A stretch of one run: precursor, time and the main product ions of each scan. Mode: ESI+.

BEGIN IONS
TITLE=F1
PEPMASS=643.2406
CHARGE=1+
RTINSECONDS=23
74.069 3
94.967 3
134.068 4
243.083 21
261.094 4
303.101 6
363.126 22
398.842 3
402.140 4
405.138 7
423.147 56
459.662 4
463.177 15
518.958 4
523.191 5
643.241 100
END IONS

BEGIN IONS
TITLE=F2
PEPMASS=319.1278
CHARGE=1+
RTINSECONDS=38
70.065 8
84.081 8
105.070 4
211.086 29
229.098 8
257.092 17
301.117 100
319.132 70
END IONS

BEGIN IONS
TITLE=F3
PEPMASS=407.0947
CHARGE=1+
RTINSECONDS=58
63.039 1
67.043 1
73.016 1
85.004 1
142.939 3
196.877 2
216.073 2
239.087 2
263.911 2
287.146 16
315.721 2
327.139 3
367.319 2
407.096 100
END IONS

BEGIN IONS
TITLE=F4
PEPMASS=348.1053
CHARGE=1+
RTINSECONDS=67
84.081 9
126.090 7
137.046 8
258.076 25
288.085 12
348.105 100
END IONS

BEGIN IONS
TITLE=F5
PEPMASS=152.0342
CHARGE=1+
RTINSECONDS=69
55.055 2
70.942 2
78.034 3
79.054 3
81.070 4
89.060 4
92.900 2
105.070 2
107.049 3
107.085 3
109.065 6
110.060 2
111.968 2
123.080 2
124.076 3
125.060 3
134.060 4
152.034 100
END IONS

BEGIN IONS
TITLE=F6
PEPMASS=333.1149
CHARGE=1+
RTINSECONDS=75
51.944 5
54.987 6
221.092 27
333.114 100
END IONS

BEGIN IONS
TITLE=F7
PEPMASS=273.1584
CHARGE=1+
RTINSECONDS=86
105.070 100
175.177 4
273.160 57
END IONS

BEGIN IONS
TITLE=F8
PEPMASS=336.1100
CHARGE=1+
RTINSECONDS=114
84.081 17
133.017 18
152.947 10
163.028 15
167.857 10
177.042 10
207.053 16
214.193 11
221.070 19
233.070 100
251.081 48
269.247 10
336.109 94
END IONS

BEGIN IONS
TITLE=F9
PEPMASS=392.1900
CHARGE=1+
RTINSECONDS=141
86.096 100
116.070 5
136.050 8
164.045 21
181.072 11
249.134 74
277.129 12
295.139 8
392.193 17
END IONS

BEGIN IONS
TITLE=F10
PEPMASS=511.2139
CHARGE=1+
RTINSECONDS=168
70.065 5
72.081 4
84.081 3
92.874 3
116.071 3
124.936 3
249.887 3
335.034 3
409.671 4
479.248 6
511.212 100
END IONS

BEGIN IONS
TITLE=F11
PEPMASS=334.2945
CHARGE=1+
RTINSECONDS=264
58.066 7
70.065 6
88.076 4
91.054 19
119.085 3
132.102 6
146.118 9
150.091 4
166.086 4
184.206 2
192.102 3
210.112 8
228.232 15
242.211 10
272.258 59
273.262 5
334.298 100
END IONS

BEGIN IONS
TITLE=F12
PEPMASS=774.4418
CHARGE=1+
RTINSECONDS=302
89.060 5
180.102 100
303.169 12
345.180 5
357.181 21
358.187 6
359.195 6
482.264 13
484.284 10
END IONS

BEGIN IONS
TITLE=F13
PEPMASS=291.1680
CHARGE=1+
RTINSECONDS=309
166.086 100
242.248 11
END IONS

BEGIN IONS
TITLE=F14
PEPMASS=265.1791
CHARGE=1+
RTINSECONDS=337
55.055 21
57.070 55
67.055 26
81.070 35
93.070 33
95.085 31
105.070 21
107.085 35
109.101 28
119.085 40
121.101 30
135.117 28
137.096 21
145.101 35
149.096 33
163.148 27
205.159 86
265.178 100
END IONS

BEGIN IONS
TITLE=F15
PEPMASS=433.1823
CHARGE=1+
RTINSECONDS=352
387.151 20
405.162 100
406.164 9
423.172 15
END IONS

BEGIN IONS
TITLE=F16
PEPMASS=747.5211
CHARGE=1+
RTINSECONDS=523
86.096 9
184.073 100
312.298 9
313.301 9
463.251 12
747.523 98
END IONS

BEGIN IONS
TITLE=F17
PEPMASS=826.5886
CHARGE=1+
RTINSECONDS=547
57.070 5
71.086 5
171.138 38
199.169 100
215.128 7
227.200 91
255.232 30
311.295 8
312.297 8
END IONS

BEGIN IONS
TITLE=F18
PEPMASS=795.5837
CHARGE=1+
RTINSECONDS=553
54.995 4
55.940 4
58.002 5
171.138 100
184.073 36
193.865 6
199.169 84
215.056 7
227.200 93
255.232 61
256.232 7
460.829 7
593.841 7
733.093 7
END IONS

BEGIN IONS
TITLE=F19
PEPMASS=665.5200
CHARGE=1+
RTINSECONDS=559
61.942 5
80.021 6
89.060 10
98.863 8
192.812 7
199.168 15
227.200 14
339.325 100
405.692 8
432.097 8
END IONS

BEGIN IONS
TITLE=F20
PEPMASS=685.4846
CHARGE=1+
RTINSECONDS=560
61.998 2
63.013 2
89.060 3
117.998 2
137.025 3
282.928 3
292.892 2
339.326 14
340.329 17
341.331 15
685.486 100
END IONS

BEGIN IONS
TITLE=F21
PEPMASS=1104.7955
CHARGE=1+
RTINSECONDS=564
171.138 14
199.168 7
227.200 100
228.204 5
255.232 7
283.262 13
END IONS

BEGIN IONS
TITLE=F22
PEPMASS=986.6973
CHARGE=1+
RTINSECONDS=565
91.910 8
167.088 6
171.138 36
227.201 100
283.263 25
711.380 7
746.120 7
END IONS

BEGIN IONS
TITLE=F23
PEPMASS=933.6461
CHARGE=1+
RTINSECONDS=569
71.086 5
77.886 5
227.201 100
228.204 89
229.206 32
256.235 6
356.347 6
400.789 6
469.574 7
667.590 7
933.642 13
END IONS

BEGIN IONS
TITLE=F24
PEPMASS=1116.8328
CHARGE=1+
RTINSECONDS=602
57.070 5
85.958 4
180.994 5
227.200 100
228.204 6
230.170 5
255.231 85
256.233 6
283.263 95
315.919 6
704.308 6
731.529 7
759.439 6
END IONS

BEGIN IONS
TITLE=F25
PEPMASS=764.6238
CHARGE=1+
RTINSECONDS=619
57.070 6
77.016 4
190.956 5
227.201 100
255.232 88
256.235 8
283.263 83
684.943 5
END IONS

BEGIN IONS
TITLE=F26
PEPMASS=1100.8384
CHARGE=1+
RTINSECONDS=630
57.070 6
227.201 23
255.231 100
256.237 6
283.263 93
311.295 7
490.229 5
711.903 6
915.054 6
END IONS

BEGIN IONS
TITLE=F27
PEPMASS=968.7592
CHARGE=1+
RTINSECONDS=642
204.777 4
207.211 4
227.200 100
255.232 46
283.263 52
311.294 70
312.294 5
386.367 5
429.273 5
473.747 4
478.209 5
689.608 5
746.369 4
964.183 4
END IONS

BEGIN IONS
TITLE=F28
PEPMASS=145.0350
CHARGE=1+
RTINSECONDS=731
62.929 11
84.960 24
97.007 9
102.970 5
103.955 6
121.966 55
122.019 100
140.030 6
END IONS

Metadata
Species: Homo sapiens
Mass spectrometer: Q Exactive
Run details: time: visit 1; extract: ethanol-water (9:1); material: stool; treatment: baseline (normal sleep); method: C18 reverse phase, positive mode, Q Exactive
Title: ONR Primary - Stool
Repository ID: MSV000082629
